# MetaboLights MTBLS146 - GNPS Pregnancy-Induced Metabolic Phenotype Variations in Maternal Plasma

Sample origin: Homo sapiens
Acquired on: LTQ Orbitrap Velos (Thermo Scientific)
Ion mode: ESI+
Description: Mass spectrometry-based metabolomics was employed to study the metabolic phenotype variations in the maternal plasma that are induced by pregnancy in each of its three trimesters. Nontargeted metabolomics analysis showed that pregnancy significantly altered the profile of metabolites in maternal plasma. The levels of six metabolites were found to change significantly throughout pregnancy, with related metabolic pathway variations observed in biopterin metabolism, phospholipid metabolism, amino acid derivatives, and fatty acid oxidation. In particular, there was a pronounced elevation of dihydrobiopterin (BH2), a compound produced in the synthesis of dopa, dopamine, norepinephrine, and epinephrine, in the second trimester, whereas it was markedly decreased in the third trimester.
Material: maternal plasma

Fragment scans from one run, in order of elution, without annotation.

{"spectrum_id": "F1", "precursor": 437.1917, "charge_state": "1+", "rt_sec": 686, "data": [[303.2273, 1000], [304.2447, 64], [377.2859, 41], [391.3107, 41], [405.2450, 52], [407.3494, 98], [419.3162, 115]]}

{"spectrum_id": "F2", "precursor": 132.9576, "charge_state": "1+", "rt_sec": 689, "data": [[87.0702, 72], [88.0834, 48], [88.9938, 1000], [90.0925, 42], [91.0313, 52], [101.0280, 903], [105.1069, 353]]}

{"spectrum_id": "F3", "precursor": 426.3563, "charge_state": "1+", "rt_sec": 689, "data": [[135.1429, 76], [139.1504, 47], [144.1568, 68], [149.1798, 101], [153.1812, 53], [157.0869, 139], [163.1937, 92], [167.1664, 82], [177.1695, 108], [181.2167, 100], [191.1978, 72], [195.2040, 86], [209.2459, 83], [213.1808, 54], [227.1774, 128], [241.2040, 223], [255.2527, 272], [269.2695, 302], [283.2684, 415], [297.3425, 362], [311.3386, 295], [325.3604, 114], [367.3902, 1000], [408.3771, 65]]}

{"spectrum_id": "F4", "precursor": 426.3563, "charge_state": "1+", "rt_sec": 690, "data": [[135.1216, 67], [139.0882, 42], [149.1398, 105], [153.1742, 58], [157.0798, 146], [163.1758, 84], [167.2109, 92], [177.2062, 79], [181.1581, 76], [191.1668, 63], [209.2103, 52], [213.1898, 59], [227.1917, 102], [241.2017, 176], [246.2778, 43], [247.2906, 353], [255.2404, 238], [269.2093, 323], [283.2761, 393], [297.3260, 341], [311.3490, 299], [325.3234, 105], [367.3905, 1000], [408.3936, 54]]}

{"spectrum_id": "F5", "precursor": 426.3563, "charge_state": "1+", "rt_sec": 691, "data": [[135.1286, 77], [144.1311, 59], [149.1310, 89], [153.1054, 57], [157.0699, 130], [163.1279, 75], [167.1294, 80], [177.1700, 66], [181.1256, 88], [191.1973, 70], [195.1331, 73], [209.1778, 54], [213.1401, 53], [227.1208, 112], [241.1635, 197], [247.2489, 361], [255.2081, 266], [265.3140, 565], [269.2183, 288], [283.2551, 426], [297.2587, 333], [311.2751, 289], [325.3047, 113], [358.4271, 61], [366.4008, 66], [367.3625, 1000], [408.3328, 54]]}

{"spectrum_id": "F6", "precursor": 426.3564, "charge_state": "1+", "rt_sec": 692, "data": [[144.1750, 50], [149.1416, 80], [153.1416, 47], [157.0795, 127], [163.1981, 90], [167.1778, 51], [177.2077, 63], [181.1602, 75], [191.1897, 50], [195.1683, 76], [209.2137, 61], [213.2032, 44], [227.1864, 100], [241.1808, 167], [255.2393, 242], [269.2644, 289], [283.2790, 365], [297.3082, 292], [311.3376, 257], [325.3306, 103], [367.3657, 1000], [408.3669, 52]]}

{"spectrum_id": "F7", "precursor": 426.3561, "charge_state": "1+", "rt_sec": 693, "data": [[135.1303, 66], [144.1072, 47], [149.1308, 78], [153.1791, 67], [157.0805, 111], [163.1693, 76], [167.1323, 85], [177.1511, 97], [181.1714, 72], [191.1236, 67], [195.1492, 75], [209.1986, 55], [213.1188, 46], [227.1642, 99], [241.1776, 142], [247.2965, 322], [255.2074, 238], [265.3049, 469], [269.2354, 286], [283.2648, 346], [297.3125, 295], [311.2877, 259], [313.3364, 53], [325.3112, 97], [358.4003, 82], [367.3492, 1000], [408.3463, 59]]}

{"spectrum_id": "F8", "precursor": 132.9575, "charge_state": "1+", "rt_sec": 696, "data": [[87.0850, 86], [88.9834, 948], [91.1240, 74], [101.0339, 1000]]}

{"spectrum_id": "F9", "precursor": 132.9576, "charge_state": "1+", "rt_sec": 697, "data": [[87.0715, 77], [88.0896, 41], [88.9568, 935], [91.0513, 49], [101.0014, 1000], [105.0459, 255]]}

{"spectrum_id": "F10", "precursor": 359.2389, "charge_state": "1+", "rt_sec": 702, "data": [[143.1445, 48], [177.0603, 45], [185.1501, 420], [209.1321, 55], [212.0014, 116], [223.0808, 52], [229.1302, 62], [247.0221, 79], [259.1603, 43], [269.2956, 58], [285.1018, 228], [291.3497, 57], [299.0782, 1000], [300.1473, 42], [301.2295, 68], [303.2361, 352], [304.3305, 43], [311.3188, 49], [312.6785, 95], [313.2930, 213], [315.3387, 172], [316.2349, 79], [317.3105, 86], [323.3439, 185], [327.2013, 534], [328.3157, 48], [329.2668, 109], [331.0954, 86], [331.7654, 53], [339.3208, 62], [341.3576, 946], [342.3564, 83], [343.2084, 62], [344.3969, 43], [345.2045, 103]]}

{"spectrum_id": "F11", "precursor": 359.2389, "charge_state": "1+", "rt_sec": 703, "data": [[175.1672, 55], [176.7898, 60], [183.2016, 47], [185.1992, 323], [212.0854, 96], [215.2197, 44], [231.1760, 50], [244.3089, 41], [247.1204, 110], [257.2946, 42], [259.2684, 41], [277.3341, 55], [285.1575, 176], [297.2438, 48], [299.0706, 1000], [299.9554, 40], [301.3739, 53], [309.2846, 100], [313.3485, 347], [315.3010, 329], [316.3503, 62], [317.2268, 84], [323.3672, 52], [327.3254, 376], [329.1779, 47], [341.3349, 508], [345.2471, 43]]}

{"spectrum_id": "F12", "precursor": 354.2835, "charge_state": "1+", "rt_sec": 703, "data": [[103.0804, 1000], [175.0945, 889], [337.2759, 225]]}

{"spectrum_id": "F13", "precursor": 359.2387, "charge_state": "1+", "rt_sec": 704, "data": [[167.1599, 46], [185.1436, 338], [189.2035, 53], [212.0267, 110], [213.1002, 56], [237.2230, 63], [246.9252, 42], [261.1908, 43], [267.3111, 44], [270.7146, 49], [273.2054, 54], [283.3474, 47], [284.2518, 52], [285.1973, 70], [297.2403, 119], [299.1907, 1000], [301.2791, 85], [303.3376, 90], [305.2058, 48], [309.2905, 69], [313.2226, 176], [314.3485, 114], [315.2975, 133], [316.2612, 145], [323.0276, 112], [325.3232, 52], [327.2611, 307], [331.3062, 115], [341.3649, 742], [342.3173, 49], [357.3109, 44]]}

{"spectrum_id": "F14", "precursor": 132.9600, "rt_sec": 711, "data": [[89.0106, 660], [101.0066, 1000], [105.1426, 117]]}

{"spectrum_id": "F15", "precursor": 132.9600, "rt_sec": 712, "data": [[87.0081, 50], [88.9689, 684], [100.9978, 1000], [105.0903, 122]]}

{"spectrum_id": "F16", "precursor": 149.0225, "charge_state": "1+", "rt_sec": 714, "data": [[84.9978, 59], [116.9692, 1000], [119.0422, 202], [121.0832, 943], [122.0675, 69], [131.1716, 173]]}

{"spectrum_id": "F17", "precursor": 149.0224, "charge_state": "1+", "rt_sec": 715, "data": [[85.0901, 53], [93.1200, 103], [105.9937, 46], [116.9766, 1000], [119.0776, 209], [121.0487, 888], [131.1216, 50], [132.0912, 56]]}

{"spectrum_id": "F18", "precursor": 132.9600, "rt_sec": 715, "data": [[88.9854, 660], [101.0560, 1000], [105.0642, 101]]}

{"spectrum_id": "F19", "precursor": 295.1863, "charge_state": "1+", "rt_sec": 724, "data": [[183.0684, 473], [185.1976, 42], [223.0803, 49], [232.9103, 1000], [233.9809, 77], [238.1913, 69], [245.0980, 43], [249.2417, 67], [251.0940, 85], [252.2416, 43], [259.2294, 83], [263.2766, 212], [265.1275, 81], [267.2097, 65], [277.2507, 721], [280.2336, 41]]}

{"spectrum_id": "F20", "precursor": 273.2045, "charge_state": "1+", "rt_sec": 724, "data": [[111.1133, 51], [129.0565, 73], [143.0739, 771], [161.1050, 1000], [215.1762, 58], [227.2410, 41], [228.2006, 46], [229.1898, 55], [230.2350, 59], [241.1457, 212]]}

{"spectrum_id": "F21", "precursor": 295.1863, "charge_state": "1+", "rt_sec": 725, "data": [[165.1509, 55], [183.0844, 635], [223.1028, 54], [232.9029, 1000], [233.9451, 88], [235.2340, 42], [238.2130, 86], [249.2363, 63], [250.2682, 67], [251.1947, 83], [252.1688, 42], [263.2770, 305], [264.2097, 114], [265.1116, 205], [267.2611, 74], [277.3350, 677]]}

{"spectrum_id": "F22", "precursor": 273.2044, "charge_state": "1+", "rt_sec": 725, "data": [[111.1478, 40], [129.0568, 67], [143.1015, 711], [161.0858, 1000], [227.1976, 41], [228.1812, 43], [241.1858, 174]]}

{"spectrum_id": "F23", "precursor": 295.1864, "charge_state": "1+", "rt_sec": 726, "data": [[161.2000, 41], [183.0726, 626], [232.9306, 1000], [233.8985, 62], [238.2986, 104], [239.2870, 40], [245.2905, 67], [249.2462, 42], [250.7219, 80], [259.3086, 75], [263.3283, 287], [265.3074, 143], [267.2599, 101], [277.3477, 538]]}

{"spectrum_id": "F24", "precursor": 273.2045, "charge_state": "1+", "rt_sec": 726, "data": [[111.0474, 42], [129.1105, 51], [143.0427, 750], [161.0166, 1000], [215.1751, 60], [228.1611, 52], [229.2036, 47], [230.1535, 40], [241.1526, 198]]}

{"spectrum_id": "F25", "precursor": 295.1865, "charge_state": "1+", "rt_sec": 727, "data": [[183.0508, 617], [223.0702, 64], [232.8661, 1000], [233.9678, 42], [238.2805, 71], [251.0724, 105], [252.2466, 46], [253.2523, 50], [258.8925, 47], [263.3173, 299], [264.2834, 84], [265.1589, 79], [266.1557, 63], [277.2961, 532], [280.2537, 56]]}

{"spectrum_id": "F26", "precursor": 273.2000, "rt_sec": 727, "data": [[129.1570, 76], [143.0502, 697], [161.0907, 1000], [228.2044, 54], [230.2673, 60], [241.1358, 217]]}

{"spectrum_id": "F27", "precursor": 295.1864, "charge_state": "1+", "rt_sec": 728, "data": [[183.0644, 475], [218.9950, 56], [232.8817, 1000], [233.9269, 72], [237.1674, 52], [240.2250, 50], [251.0704, 117], [252.3084, 94], [253.2423, 66], [254.2415, 47], [263.2601, 237], [264.1451, 71], [265.1709, 110], [267.2642, 73], [277.2869, 458], [279.2751, 56], [286.9518, 50]]}

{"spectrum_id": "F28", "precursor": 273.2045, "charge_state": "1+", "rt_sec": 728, "data": [[129.1095, 62], [143.0664, 718], [161.0360, 1000], [228.1868, 61], [229.2243, 51], [241.1963, 199]]}

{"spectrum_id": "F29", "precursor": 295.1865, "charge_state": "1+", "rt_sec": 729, "data": [[183.0916, 365], [218.8951, 43], [232.8837, 1000], [233.8194, 92], [237.2823, 46], [238.2927, 46], [251.2020, 99], [259.1509, 48], [262.3299, 53], [263.2691, 150], [264.2748, 72], [265.2015, 88], [267.3185, 50], [277.2766, 407], [279.3495, 46]]}

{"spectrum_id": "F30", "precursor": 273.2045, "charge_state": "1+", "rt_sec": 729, "data": [[129.1529, 72], [143.0840, 726], [161.1233, 1000], [227.1880, 45], [228.1545, 61], [229.1535, 46], [230.2467, 52], [241.2493, 141]]}

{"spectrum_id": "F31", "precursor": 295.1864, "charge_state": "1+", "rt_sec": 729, "data": [[183.0906, 445], [199.2309, 44], [218.9765, 57], [232.9011, 1000], [233.9747, 60], [237.2609, 71], [238.2940, 95], [249.3106, 71], [250.2574, 79], [251.1317, 116], [252.1232, 92], [262.3312, 54], [263.2758, 247], [264.1538, 94], [265.0869, 92], [277.3001, 462], [279.2216, 54], [280.2582, 54]]}

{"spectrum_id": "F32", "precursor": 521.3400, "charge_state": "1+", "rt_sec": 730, "data": [[185.1812, 43], [502.4548, 974], [503.1807, 1000]]}

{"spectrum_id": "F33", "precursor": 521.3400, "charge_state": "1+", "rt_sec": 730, "data": [[502.6679, 1000], [503.5659, 486]]}

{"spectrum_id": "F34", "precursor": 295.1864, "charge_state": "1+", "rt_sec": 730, "data": [[183.0856, 306], [232.8669, 1000], [233.9927, 55], [236.1898, 41], [245.3011, 54], [249.2702, 55], [250.2832, 68], [251.1560, 129], [252.1945, 63], [253.2243, 44], [263.2914, 256], [264.2728, 48], [265.2065, 110], [267.1134, 78], [277.3264, 294], [280.2316, 41]]}

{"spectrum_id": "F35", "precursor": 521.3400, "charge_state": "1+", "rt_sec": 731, "data": [[502.6882, 1000], [503.5846, 539]]}

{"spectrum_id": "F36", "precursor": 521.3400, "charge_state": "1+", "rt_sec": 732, "data": [[502.6744, 1000], [503.5052, 546]]}

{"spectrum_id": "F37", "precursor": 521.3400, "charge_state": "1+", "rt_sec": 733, "data": [[502.6732, 1000], [503.3921, 319]]}

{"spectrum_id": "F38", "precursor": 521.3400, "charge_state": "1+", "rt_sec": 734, "data": [[502.6749, 1000], [503.3900, 314]]}

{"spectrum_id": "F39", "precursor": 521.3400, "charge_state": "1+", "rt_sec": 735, "data": [[502.6670, 1000], [503.4303, 385]]}

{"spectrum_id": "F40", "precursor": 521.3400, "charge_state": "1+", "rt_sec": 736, "data": [[502.6616, 1000], [503.4844, 489]]}
